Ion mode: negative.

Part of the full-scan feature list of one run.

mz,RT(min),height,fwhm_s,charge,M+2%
1477.394,6.02,1.2e1,5,-,-
532.027,6.03,5.3e1,8,-,-
534.024,6.03,3.3e1,7,-,-
421.520,6.03,1.5e1,4,-,-
1538.157,6.03,1.1e1,4,-,-
1045.113,6.04,3.2e1,5,-,-
1033.168,6.04,2.8e1,2,-,-
544.081,6.04,2.6e1,5,-,-
449.062,6.05,3.4e1,8,-,-
1500.224,6.05,2.7e1,3,1,-
162.838,6.05,1.3e1,6,-,-
196.885,6.05,9.6e0,3,-,-
1541.209,6.05,7.1e0,2,-,-
571.023,6.06,4.3e1,4,-,-
564.998,6.06,3.3e1,7,-,-
572.045,6.06,3.2e1,9,-,-
879.168,6.06,1.7e1,3,-,-
1447.298,6.06,1.1e1,4,-,-
548.036,6.06,2.4e1,3,-,-
646.966,6.06,1.1e1,5,-,-
625.001,6.07,2.5e1,4,-,-
115.922,6.07,2.0e1,4,-,-
567.010,6.07,1.7e1,5,-,-
690.073,6.07,1.5e1,5,-,-
521.332,6.08,2.8e1,4,-,-
591.014,6.10,4.5e1,4,1,-
777.299,6.11,8.7e0,4,-,-
100.930,6.11,1.2e1,4,-,-
225.113,6.11,1.2e1,4,-,-
103.921,6.12,1.2e1,4,-,-
174.832,6.12,6.1e0,3,-,-
620.333,6.12,4.1e0,3,-,-
223.058,6.13,1.7e1,4,-,-
594.171,6.13,4.1e0,3,-,-
519.313,6.14,5.3e1,4,-,-
141.868,6.14,1.1e1,4,-,-
112.986,6.14,8.1e0,3,-,-
117.925,6.15,1.5e1,5,-,-
173.876,6.16,1.1e1,3,-,-
125.876,6.17,2.3e1,6,-,-
593.160,6.17,2.2e1,3,-,-
164.842,6.17,7.5e0,4,-,-
127.867,6.17,1.4e1,2,-,-
190.925,6.17,1.0e1,3,-,-
100.935,6.20,1.4e1,10,-,-
372.040,6.20,1.1e1,4,-,-
690.047,6.20,7.1e0,4,-,-
180.890,6.20,5.1e0,7,-,-
349.082,6.20,5.1e0,5,-,-
821.318,6.21,2.0e1,5,-,-
137.011,6.22,3.2e1,5,-,-
677.122,6.22,2.2e1,6,-,-
611.111,6.22,3.0e0,3,-,-
520.321,6.22,1.7e1,4,-,-
162.844,6.22,1.5e1,5,-,-
103.918,6.22,1.0e1,6,-,-
199.808,6.22,9.2e0,3,-,-
168.840,6.22,9.1e0,4,-,-
134.866,6.22,7.1e0,12,-,-
151.872,6.23,9.1e0,3,-,-
591.008,6.24,9.1e0,3,-,-
496.089,6.24,4.9e0,4,-,-
101.949,6.24,4.1e0,3,-,-
823.295,6.25,7.0e0,5,-,-
172.870,6.25,6.1e0,4,-,-
159.870,6.25,6.1e0,4,-,-
135.906,6.25,4.1e0,4,-,-
145.928,6.26,1.1e1,4,-,-
573.164,6.26,7.5e0,6,-,-
105.936,6.26,6.1e0,5,-,-
494.094,6.27,2.8e1,8,-,-
206.973,6.27,1.6e1,13,-,-
523.345,6.27,1.4e1,4,-,-
607.356,6.27,6.1e0,4,-,-
182.883,6.27,3.0e0,5,-,-
195.813,6.28,1.2e1,5,-,-
501.295,6.28,8.1e0,5,-,-
160.840,6.29,1.7e1,5,-,-
122.891,6.29,4.6e0,5,-,-
132.865,6.29,4.1e0,6,-,-
122.905,6.30,4.1e0,5,-,-
616.274,6.31,6.7e0,4,-,-
161.868,6.32,6.1e0,4,-,-
127.872,6.33,1.8e1,5,-,-
134.985,6.33,1.4e1,5,-,-
173.869,6.33,1.0e1,3,-,-
146.937,6.33,1.0e1,5,-,-
195.820,6.33,8.3e0,4,-,-
183.016,6.33,2.1e1,14,-,-
675.244,6.33,1.6e1,7,-,-
188.852,6.33,5.1e0,5,-,-
730.040,6.34,5.1e0,5,-,-
153.873,6.34,4.1e0,6,-,-
478.096,6.35,2.4e1,7,-,-
561.311,6.35,1.2e1,4,-,-
175.873,6.35,7.1e0,5,-,-
103.919,6.36,1.3e1,5,-,-
178.976,6.36,8.8e0,9,-,-
676.253,6.36,8.1e0,4,-,-
118.989,6.36,6.1e0,9,-,-
